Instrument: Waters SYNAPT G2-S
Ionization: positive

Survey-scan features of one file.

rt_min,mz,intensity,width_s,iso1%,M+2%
1.57,196.9206,1.3e3,17,-,-
1.57,265.1778,1.3e3,16,-,-
1.57,495.3086,1.2e3,23,-,-
1.60,438.8291,2.0e3,69,-,-
1.60,448.8320,1.7e3,23,-,-
1.60,298.9102,1.6e3,9,-,-
1.60,188.9483,1.6e3,24,-,-
1.60,233.9313,1.5e3,9,-,-
1.60,563.4631,1.3e3,18,-,-
1.60,285.1739,1.3e3,16,-,-
1.62,286.8838,1.6e3,11,-,-
1.62,416.3730,1.4e3,31,-,-
1.62,415.1812,1.1e3,13,-,-
1.64,150.9663,2.8e3,8,-,-
1.64,299.2736,1.5e3,12,-,-
1.64,480.2970,1.3e3,8,-,-
1.64,206.9171,1.3e3,7,-,-
1.65,388.9001,1.8e3,33,-,-
1.65,311.1867,1.5e3,5,-,-
1.67,308.8715,1.5e3,10,-,-
1.67,331.8459,1.3e3,16,-,-
1.67,56.9653,1.1e3,16,-,-
1.69,257.1467,1.8e3,11,-,-
1.69,446.8285,1.6e3,15,-,-
1.69,440.8702,1.6e3,11,-,-
1.69,173.0066,1.4e3,24,-,-
1.69,226.8953,1.3e3,16,-,-
1.69,358.8888,1.3e3,9,-,-
1.69,382.8664,1.2e3,11,-,-
1.69,231.2514,1.1e3,8,-,-
1.71,232.8914,2.0e3,22,-,-
1.71,460.8670,1.9e3,67,-,-
1.71,362.8674,1.6e3,28,-,-
1.71,351.1308,1.5e3,15,-,-
1.71,311.1262,1.3e3,19,-,-
1.72,272.9461,1.8e3,20,-,-
1.72,685.4325,1.5e3,36,-,-
1.72,240.9265,1.4e3,32,-,-
1.72,284.2945,1.2e3,20,-,-
1.76,305.1092,1.6e3,18,-,-
1.76,562.8070,1.5e3,11,-,-
1.76,194.9526,1.4e3,12,-,-
1.76,193.1216,1.3e3,16,-,-
1.76,206.9290,1.1e3,6,-,-
1.78,200.2014,1.7e3,15,-,-
1.78,307.1930,1.5e3,24,-,-
1.78,100.9915,1.3e3,25,-,-
1.78,367.1108,1.2e3,8,-,-
1.78,364.9094,1.1e3,11,-,-
1.81,278.9148,1.9e3,47,-,-
1.81,285.1741,1.2e3,8,-,-
1.83,641.5901,1.4e3,69,-,-
1.83,427.2825,1.2e3,7,-,-
1.83,178.1318,1.1e3,9,-,-
1.84,292.9113,1.8e3,17,-,-
1.84,620.8013,1.6e3,33,-,-
1.84,230.1450,1.4e3,7,-,-
1.88,694.6320,1.6e3,8,-,-
1.88,327.2233,1.6e3,14,-,-
